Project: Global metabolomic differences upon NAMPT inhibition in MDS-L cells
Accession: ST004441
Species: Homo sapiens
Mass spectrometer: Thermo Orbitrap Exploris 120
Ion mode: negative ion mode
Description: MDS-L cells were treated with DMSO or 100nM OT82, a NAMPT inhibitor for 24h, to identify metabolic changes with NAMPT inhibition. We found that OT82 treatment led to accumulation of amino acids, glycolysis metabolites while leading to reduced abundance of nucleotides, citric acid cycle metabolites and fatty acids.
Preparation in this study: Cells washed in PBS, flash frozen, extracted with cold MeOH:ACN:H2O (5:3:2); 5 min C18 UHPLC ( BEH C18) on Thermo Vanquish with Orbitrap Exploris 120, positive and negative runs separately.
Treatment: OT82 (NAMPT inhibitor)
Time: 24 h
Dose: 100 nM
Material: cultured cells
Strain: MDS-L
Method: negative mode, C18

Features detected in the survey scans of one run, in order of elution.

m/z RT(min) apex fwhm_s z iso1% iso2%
225.150 1.94 5.1e4 2 - - -
138.020 1.94 2.2e5 3 - - -
136.863 1.94 1.3e5 2 - - -
399.166 1.94 8.7e4 9 - - -
269.176 1.94 8.1e4 9 - - -
287.186 1.94 7.6e4 13 - - -
394.175 1.94 6.9e4 3 - - -
385.046 1.94 5.7e4 1 - - -
239.129 1.94 5.5e4 4 - - -
371.084 1.94 5.3e4 2 - - -
165.092 1.94 4.7e4 3 - - -
427.086 1.94 4.7e4 1 - - -
431.211 1.95 1.0e5 2 - - -
208.109 1.95 9.4e4 9 - - -
443.229 1.95 6.5e4 4 - - -
183.066 1.95 3.8e4 3 - - -
168.030 1.95 3.0e5 3 - - -
92.928 1.95 2.1e5 12 - - -
169.087 1.95 1.4e5 7 - - -
475.237 1.95 8.5e4 1 - - -
602.347 1.95 6.2e4 1 - - -
305.033 1.95 5.4e4 8 - - -
352.202 1.96 6.9e4 2 - - -
224.122 1.96 4.8e4 4 - - -
485.239 1.96 4.5e4 6 - - -
393.172 1.96 3.5e5 3 - - -
407.187 1.96 2.7e5 3 - - -
339.145 1.96 2.1e5 3 - - -
478.294 1.96 1.8e5 3 - - -
337.184 1.96 1.2e5 3 - - -
385.140 1.96 1.0e5 2 - - -
413.182 1.96 9.8e4 11 - - -
238.102 1.96 6.8e4 10 - - -
279.124 1.96 6.8e4 2 - - -
339.181 1.96 6.2e4 3 - - -
471.224 1.96 6.0e4 7 - - -
201.113 1.96 4.6e4 5 - - -
499.126 1.96 4.3e4 4 - - -
421.227 1.96 3.7e5 2 - - -
305.215 1.96 3.1e5 2 - - -
